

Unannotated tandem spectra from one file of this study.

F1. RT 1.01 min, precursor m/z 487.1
52.2 753
54.8 712
95.2 919
100.2 843
103.3 979
149.8 803
181.3 999
292.0 973

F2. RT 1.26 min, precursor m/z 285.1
60.7 660
79.5 655
87.5 652
104.6 675
127.1 701
131.3 647
221.1 999
227.1 777

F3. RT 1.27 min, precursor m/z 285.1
122.6 500
123.8 499
124.6 519
143.3 579
203.6 467
221.1 999
221.1 647
231.1 593

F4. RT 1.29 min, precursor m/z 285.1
57.7 665
71.9 851
79.2 852
94.2 750
104.9 748
143.9 805
153.6 725
217.4 999

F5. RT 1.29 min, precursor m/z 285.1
53.9 57
64.0 56
74.6 64
95.4 60
144.2 57
201.9 71
217.4 209
285.1 999

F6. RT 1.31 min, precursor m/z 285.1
54.1 939
59.5 999
161.1 988

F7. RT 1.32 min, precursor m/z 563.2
159.0 41
175.0 584
185.0 32
189.1 91
204.1 921
205.1 26
217.1 26
219.1 214
221.1 35
351.1 42
351.1 824
352.1 47
365.1 909
365.2 24
381.1 24
401.1 42
401.2 999
563.2 107

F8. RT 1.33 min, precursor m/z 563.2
117.3 655
130.6 732
131.5 699
175.0 999
204.1 903
221.1 819
261.1 629
367.5 693
386.9 599
547.7 666

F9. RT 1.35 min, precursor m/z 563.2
101.1 83
127.2 70
175.0 577
204.1 770
219.1 99
221.1 118
351.1 879
352.1 95
365.1 999
401.2 815
441.9 112

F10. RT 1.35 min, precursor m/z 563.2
52.7 765
60.6 800
61.1 777
64.5 789
75.7 707
78.6 904
82.1 777
120.8 763
147.2 759
159.9 818
221.1 999
414.5 744

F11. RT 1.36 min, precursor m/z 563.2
85.0 28
97.3 31
126.7 30
175.0 39
204.1 107
214.9 111
214.9 150
304.2 51
315.7 28
351.1 275
359.4 30
365.1 126
401.2 999
404.9 33
409.4 34
563.1 44
563.2 881
563.3 38

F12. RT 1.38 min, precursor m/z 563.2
54.2 48
70.5 56
94.3 48
125.7 46
204.1 50
212.5 64
214.9 185
214.9 276
219.1 55
304.3 82
330.8 49
351.1 116
365.1 168
366.8 49
401.2 999
563.2 625

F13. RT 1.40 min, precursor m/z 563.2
68.8 76
85.9 76
214.9 829
257.4 87
281.3 93
304.3 138
365.1 155
401.2 999
429.2 87
563.2 728

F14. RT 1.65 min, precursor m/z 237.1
54.9 81
55.9 336
61.0 726
65.3 83
69.4 83
71.9 97
72.9 459
79.0 372
87.9 151
90.9 688
106.3 101
109.9 88
118.9 999
136.9 557
161.6 100
197.7 90
229.0 103
235.4 89

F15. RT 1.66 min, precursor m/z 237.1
54.1 121
61.0 227
62.0 217
72.9 200
79.0 179
90.9 568
92.2 122
105.9 470
117.9 221
118.9 999
133.9 156
135.9 632
136.9 235
152.0 509
153.9 124
165.9 131
221.1 132
237.1 277

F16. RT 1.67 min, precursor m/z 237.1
55.9 42
61.0 56
62.0 60
67.4 34
72.9 44
90.9 39
105.9 176
117.9 73
118.9 54
133.9 65
135.9 87
152.0 239
165.9 73
177.0 45
195.9 270
214.0 51
218.4 76
237.1 999

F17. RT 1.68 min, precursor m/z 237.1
55.9 65
61.0 218
62.0 75
79.0 81
90.9 85
105.9 255
117.9 220
118.9 103
133.9 195
135.9 235
152.0 290
153.9 64
165.9 186
195.9 380
214.0 61
218.4 113
218.4 58
237.1 999

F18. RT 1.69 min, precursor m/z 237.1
55.9 186
61.0 711
62.0 146
62.9 173
71.9 180
72.9 222
78.2 155
90.9 754
105.9 587
111.2 150
118.7 137
118.9 999
133.9 222
135.9 331
136.9 304
152.0 665
153.9 179
221.1 188

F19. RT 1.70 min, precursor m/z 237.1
55.9 174
56.2 86
58.5 82
61.0 641
62.0 79
69.4 99
71.9 112
72.9 462
79.0 129
84.7 123
87.5 84
87.9 118
90.9 525
105.9 82
118.9 999
120.5 87
136.9 494
221.1 90

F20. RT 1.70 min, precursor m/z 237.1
61.0 419
61.2 111
62.0 132
90.9 191
105.9 504
117.9 172
118.9 231
133.9 465
135.9 409
152.0 479
152.0 112
153.9 163
165.9 205
195.9 965
218.4 140
218.4 344
237.0 112
237.1 999

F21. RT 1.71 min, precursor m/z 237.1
55.3 101
55.9 425
61.0 480
62.0 150
72.9 103
79.0 127
87.9 150
90.9 664
94.3 104
102.9 138
105.9 561
117.9 175
118.9 999
133.9 127
135.9 571
136.9 438
152.0 412
153.9 117

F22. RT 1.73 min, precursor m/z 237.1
61.0 203
62.0 107
71.9 63
87.9 78
90.9 210
98.8 54
105.7 53
105.9 207
117.9 130
118.9 201
133.9 222
135.9 267
152.0 314
177.0 70
195.9 521
213.9 59
218.4 118
237.1 999

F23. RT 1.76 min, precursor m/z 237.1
55.9 193
61.0 227
69.0 109
71.9 119
72.9 235
79.0 143
90.9 287
99.2 114
105.9 273
118.9 999
122.2 116
135.9 187
136.9 261
152.0 172
162.6 113
183.9 166
221.1 149
237.1 852

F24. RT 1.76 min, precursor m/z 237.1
55.9 270
61.0 854
72.9 999
79.0 242
82.7 174
87.9 231
90.9 395
109.9 161
118.9 848
131.0 192
136.9 401
221.1 181

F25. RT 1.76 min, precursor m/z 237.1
55.9 9
66.9 7
90.9 8
93.9 7
105.9 28
117.9 15
118.9 14
133.9 7
135.9 9
136.9 11
152.0 25
186.9 7
195.9 10
218.4 15
219.2 7
237.1 999

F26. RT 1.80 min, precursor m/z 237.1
55.9 293
60.8 113
60.9 106
61.0 796
63.4 118
70.8 105
72.9 731
79.0 194
81.8 114
90.9 436
118.9 999
136.9 281
221.1 170

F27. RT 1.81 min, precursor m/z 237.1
55.9 15
59.3 12
60.3 11
62.0 17
65.3 11
72.9 15
90.9 26
105.9 43
117.9 26
118.9 48
133.9 20
135.9 19
152.0 54
153.9 17
195.9 26
218.4 44
237.1 24
237.1 999

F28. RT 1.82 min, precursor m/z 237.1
55.9 137
61.0 401
62.0 126
72.9 227
79.0 250
90.9 500
101.4 115
105.9 131
117.9 150
118.9 999
133.9 131
135.9 192
136.9 221
141.8 113
152.0 189
178.7 126
221.1 122
237.1 490

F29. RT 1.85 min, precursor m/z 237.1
55.9 222
61.0 225
72.9 170
80.1 95
90.9 455
96.5 109
105.9 293
115.7 101
117.9 231
118.9 999
135.9 219
136.9 392
152.0 248
165.9 132
178.8 140

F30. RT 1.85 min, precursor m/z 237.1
55.9 50
61.0 61
62.0 38
90.9 131
105.9 107
117.9 118
118.9 162
118.9 34
133.9 40
135.9 132
136.9 46
152.0 185
165.9 70
177.0 45
195.9 67
218.4 59
233.0 35
237.1 999
